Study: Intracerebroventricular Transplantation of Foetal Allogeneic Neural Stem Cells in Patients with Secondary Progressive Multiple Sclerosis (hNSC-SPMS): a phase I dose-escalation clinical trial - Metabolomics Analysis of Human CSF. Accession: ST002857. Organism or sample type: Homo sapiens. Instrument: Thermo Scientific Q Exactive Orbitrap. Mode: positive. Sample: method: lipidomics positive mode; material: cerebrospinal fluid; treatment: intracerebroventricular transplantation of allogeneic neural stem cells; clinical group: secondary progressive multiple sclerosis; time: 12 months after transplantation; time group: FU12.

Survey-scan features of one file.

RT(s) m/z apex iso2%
73 345.067 7.8e4 -
73 211.990 7.4e4 -
73 253.145 7.4e4 -
73 269.977 7.2e4 -
73 273.045 7.0e4 -
73 291.056 6.7e4 -
73 762.179 6.4e4 -
73 515.066 6.2e4 -
73 184.045 5.2e4 -
73 203.076 5.0e4 -
73 308.116 4.9e4 -
73 202.129 4.5e4 -
73 291.038 4.4e4 -
73 467.261 4.4e4 -
73 597.200 4.3e4 -
73 333.085 4.2e4 -
73 461.289 4.2e4 -
73 158.972 4.2e4 -
73 128.107 3.3e4 -
73 241.216 3.0e4 -
74 435.055 2.6e5 -
74 410.114 1.6e5 -
74 473.081 1.6e5 -
74 320.256 1.2e5 -
74 237.079 8.7e4 -
74 489.057 7.7e4 -
74 290.058 6.8e4 -
74 374.079 6.2e4 -
74 401.075 5.7e4 -
74 489.224 5.1e4 -
74 671.217 4.8e4 -
74 158.049 4.7e4 -
74 517.060 4.7e4 -
74 347.121 4.7e4 -
74 326.965 4.5e4 -
74 230.248 3.5e4 -
74 743.239 3.5e4 -
74 200.023 3.0e4 -
75 411.250 2.6e5 -
75 357.300 2.1e5 -
75 397.292 1.7e5 -
75 431.347 1.3e5 -
75 390.321 1.2e5 -
75 288.253 1.0e5 -
75 455.253 1.0e5 -
75 397.201 6.5e4 -
75 479.319 6.0e4 -
75 263.237 4.8e4 -
76 161.066 2.5e5 -
76 185.082 1.9e5 -
76 274.274 3.7e4 -
76 403.232 2.7e4 -
78 342.071 5.5e4 -
78 611.166 3.8e4 -
78 304.299 3.4e4 -
78 331.004 3.4e4 -
78 390.017 2.9e4 -
79 241.086 1.2e5 -
79 269.247 5.5e4 -
79 426.987 2.9e4 -
79 328.091 2.9e4 -
80 186.079 2.5e5 -
80 322.990 6.1e4 -
80 411.009 5.5e4 -
80 335.125 5.2e4 -
80 201.063 3.6e4 -
80 198.989 3.5e4 -
80 249.185 3.3e4 -
80 556.441 3.0e4 -
80 135.080 2.5e4 -
81 326.093 1.1e5 -
81 367.070 7.5e4 -
81 248.005 4.5e4 -
81 160.045 4.2e4 -
81 471.018 3.6e4 -
81 183.011 3.3e4 -
81 273.167 2.3e4 -
83 496.339 1.6e5 -
83 486.094 7.8e4 -
83 228.232 6.5e4 -
83 426.369 3.9e4 -
83 144.032 3.4e4 -
83 361.102 3.1e4 -
83 206.175 2.4e4 -
84 296.258 1.1e5 -
84 200.201 6.2e4 -
84 209.081 4.3e4 -
84 354.311 4.2e4 -
84 368.316 3.8e4 -
84 204.993 3.6e4 -
84 307.012 3.2e4 -
84 267.171 3.1e4 -
85 301.140 1.2e5 -
85 539.128 9.6e4 -
85 205.086 7.7e4 -
85 284.331 4.1e4 -
85 286.078 3.7e4 -
85 202.056 3.0e4 -
85 319.055 2.9e4 -
87 561.110 2.2e5 34
87 522.355 1.4e5 -
87 596.202 5.0e4 -
87 419.262 3.9e4 -
87 263.134 3.8e4 -
87 305.109 3.7e4 -
87 346.125 3.6e4 -
87 569.192 2.8e4 -
88 521.118 2.3e5 -
88 447.099 1.5e5 -
88 597.180 1.4e5 -
88 577.084 1.1e5 -
88 350.305 6.9e4 -
88 278.248 5.1e4 -
88 366.300 4.8e4 -
88 503.066 3.7e4 -
88 204.116 3.4e4 -
88 279.148 2.7e4 -
88 261.221 2.4e4 -
89 385.243 2.1e5 -
89 618.100 1.7e5 -
89 487.092 1.5e5 19
89 465.109 6.2e4 -
89 387.095 6.0e4 -
90 376.318 2.1e5 -
90 297.203 7.3e4 -
90 392.313 4.1e4 -
90 169.170 3.9e4 -
92 303.062 8.1e4 -
92 526.316 7.1e4 -
92 210.120 5.5e4 -
93 285.027 2.6e5 -
93 125.100 2.5e5 -
93 286.099 2.4e5 -
93 243.071 2.3e5 -
93 265.019 1.7e5 -
93 270.068 1.4e5 -
93 290.058 1.2e5 -
93 462.855 1.2e5 -
93 208.040 1.1e5 -
93 270.975 1.1e5 -
93 147.062 8.9e4 -
93 211.008 8.2e4 -
93 268.034 8.1e4 -
93 633.151 8.0e4 -
93 266.027 7.4e4 -
93 193.016 7.0e4 -
93 212.987 5.9e4 -
93 415.071 5.7e4 -
93 150.731 5.2e4 -
93 327.095 4.3e4 -
94 253.016 2.6e5 -
94 177.125 2.4e5 -
94 308.025 2.4e5 -
94 265.089 2.3e5 -
94 374.302 1.7e5 -
94 558.133 1.3e5 -
94 523.068 1.3e5 -
94 371.303 1.2e5 -
94 269.977 1.2e5 -
94 438.612 1.1e5 -
94 206.043 1.1e5 -
94 490.108 1.1e5 -
94 143.055 1.0e5 -
94 286.009 1.0e5 -
94 271.065 9.9e4 -
94 339.093 9.8e4 -
94 178.475 9.0e4 -
94 383.046 6.8e4 -
94 348.289 6.6e4 -
94 291.038 6.3e4 -
94 670.217 5.4e4 -
94 198.204 4.5e4 -
95 331.105 2.6e5 -
95 410.374 2.3e5 -
95 266.087 2.2e5 -
95 289.076 2.2e5 -
95 194.030 2.1e5 -
95 193.050 2.0e5 -
95 288.079 1.9e5 -
95 235.118 1.5e5 -
95 254.014 1.4e5 -
95 473.100 1.4e5 -
95 134.639 1.2e5 -
95 295.175 1.0e5 -
95 234.007 1.0e5 -
95 272.047 1.0e5 -
95 194.070 1.0e5 -
95 185.086 9.9e4 -
95 247.012 9.8e4 -
95 335.294 9.7e4 -
95 211.990 9.6e4 -
95 176.019 8.3e4 -
95 327.147 6.8e4 -
95 134.021 6.4e4 -
95 273.045 5.6e4 -
95 333.085 4.4e4 -
96 472.102 2.4e5 -
96 263.237 2.0e5 -
96 415.088 1.9e5 -
96 287.097 1.8e5 -
96 253.996 1.7e5 -
96 267.997 1.1e5 -
96 255.108 1.0e5 -
96 222.968 9.7e4 -
96 268.089 8.5e4 -
96 344.088 6.9e4 -
96 345.101 6.8e4 -
96 377.215 6.6e4 -
96 231.980 5.6e4 -
96 308.116 5.3e4 -
96 632.190 4.8e4 -
96 163.063 4.6e4 -
98 405.124 2.0e5 -
98 433.062 2.0e5 -
98 382.044 1.7e5 -
98 473.081 1.7e5 -
98 238.078 1.5e5 -
98 471.060 1.2e5 -
98 533.139 1.2e5 -
98 344.976 1.0e5 -
98 298.274 1.0e5 -
98 374.079 9.2e4 -
98 489.057 8.1e4 -
98 466.104 8.1e4 -
98 245.226 7.7e4 -
98 291.056 7.4e4 -
98 299.257 7.1e4 -
98 255.231 5.0e4 -
98 416.214 4.8e4 -
98 437.272 4.8e4 -
98 461.288 4.0e4 -
99 589.327 2.5e5 -
99 361.007 2.2e5 -
99 435.054 1.7e5 -
99 531.273 1.5e5 -
99 339.289 1.3e5 -
99 431.348 1.0e5 -
99 356.327 6.2e4 -
99 226.109 4.6e4 -
100 390.321 1.5e5 -
100 479.319 4.8e4 -
100 269.247 3.6e4 -
101 195.123 5.9e4 -
101 403.232 5.1e4 -
103 387.310 2.7e5 -
103 251.163 7.9e4 -
103 419.242 7.0e4 -
103 244.103 4.6e4 -
103 206.027 3.6e4 -
103 286.078 3.4e4 -
104 635.128 2.5e5 40
104 595.136 1.9e5 -
104 447.099 1.5e5 -
104 651.102 1.3e5 56
104 241.085 1.1e5 -
104 542.102 8.7e4 -
104 614.145 5.7e4 -
104 389.015 5.5e4 -
104 611.167 4.7e4 -
104 419.262 4.4e4 -
105 561.110 1.0e5 -
105 341.305 6.6e4 -
105 344.984 5.4e4 -
105 705.211 4.3e4 -
105 264.172 4.1e4 -
105 263.134 4.0e4 -
106 468.389 4.9e4 -
106 186.995 3.5e4 -
106 399.178 3.4e4 -
108 496.340 2.2e5 -
108 265.252 2.2e5 -
108 521.117 1.8e5 -
109 339.039 1.6e5 -
109 218.070 7.1e4 -
109 228.232 6.7e4 -
110 267.998 1.7e5 -
110 418.124 1.7e5 -
110 270.975 9.0e4 -
110 325.023 8.1e4 -
110 221.085 6.1e4 -
110 291.038 5.4e4 -
111 522.355 1.7e5 -
111 159.033 1.1e5 -
111 371.902 1.1e5 -
111 326.378 5.0e4 -
114 385.243 2.2e5 -
114 303.253 2.0e5 -
114 371.304 1.5e5 -
114 268.089 8.3e4 -
115 152.024 2.4e5 -
115 177.125 2.2e5 -
115 238.078 2.2e5 -
115 133.013 2.1e5 -
115 153.003 1.9e5 -
115 153.021 1.9e5 -
115 265.089 1.7e5 -
115 285.044 1.7e5 -
115 252.035 1.6e5 -
115 181.071 1.6e5 -
115 286.009 1.5e5 -
115 253.016 1.4e5 -
115 194.030 1.4e5 -
115 535.199 1.4e5 -
115 147.062 1.4e5 -
115 252.148 1.4e5 -
115 288.079 1.3e5 -
115 360.119 1.3e5 -
115 254.014 1.3e5 -
115 163.061 1.2e5 -
115 269.977 1.2e5 -
115 289.076 1.2e5 -
115 134.639 1.2e5 -
115 438.612 1.1e5 -
115 178.475 1.1e5 -
115 235.118 1.1e5 -
115 319.299 1.0e5 -
115 208.040 1.0e5 -
115 450.078 9.9e4 -
115 445.382 9.8e4 -
115 171.031 9.5e4 -
115 361.116 9.3e4 -
115 176.985 7.5e4 -
115 329.035 7.4e4 -
115 291.056 7.0e4 -
115 538.197 6.8e4 -
115 255.108 6.7e4 -
115 360.064 5.7e4 -
116 285.027 2.5e5 -
116 213.061 2.3e5 -
116 239.076 1.9e5 -
116 192.980 1.8e5 -
116 170.034 1.4e5 -
116 463.409 1.2e5 -
116 522.204 1.2e5 -
116 345.067 1.1e5 -
116 482.404 1.0e5 -
116 462.858 9.5e4 -
116 545.079 9.3e4 -
116 511.186 8.8e4 -
116 345.101 8.8e4 -
116 335.294 8.7e4 -
116 969.210 6.6e4 -
116 526.432 6.3e4 -
116 290.058 6.3e4 -
116 295.175 5.6e4 -
117 709.148 2.4e5 -
117 745.218 2.1e5 57
117 374.302 1.9e5 -
117 357.300 1.2e5 -
119 561.097 2.6e5 -
119 344.976 2.4e5 -
119 401.075 2.3e5 -
119 326.964 2.3e5 -
119 605.178 2.2e5 -
119 523.069 2.2e5 -
119 410.374 2.1e5 -
119 382.044 1.9e5 -
119 357.049 1.8e5 -
119 433.084 1.4e5 -
119 433.047 1.3e5 -
119 375.077 1.3e5 -
119 567.102 1.2e5 -
119 491.125 1.2e5 -
119 361.007 9.2e4 -
119 324.986 8.6e4 -
119 334.310 7.8e4 -
120 475.094 2.2e5 -
120 616.121 9.2e4 -
120 475.185 8.4e4 -
121 449.080 2.7e5 -
121 263.237 2.3e5 -
121 420.153 1.9e5 -
121 531.274 1.6e5 -
121 471.060 1.3e5 -
121 302.245 9.4e4 -
121 655.103 7.4e4 -
122 589.327 2.5e5 -
122 392.109 8.4e4 -
124 285.298 7.6e4 -
124 245.226 6.7e4 -
125 329.007 5.7e4 -
125 496.420 5.3e4 -
126 563.092 1.2e5 -
126 420.331 5.4e4 -
126 262.981 5.0e4 -
127 674.462 9.9e4 -
127 297.278 6.9e4 -
127 204.090 3.5e4 -
128 257.266 1.7e5 -
128 659.287 1.2e5 -
128 779.211 1.0e5 -
128 341.305 9.1e4 -
128 597.114 8.7e4 -
130 478.388 1.7e5 -
130 412.388 1.7e5 -
130 724.408 1.4e5 -
130 612.216 9.1e4 -
130 203.076 7.3e4 -
130 274.273 6.1e4 -
130 489.091 5.7e4 -
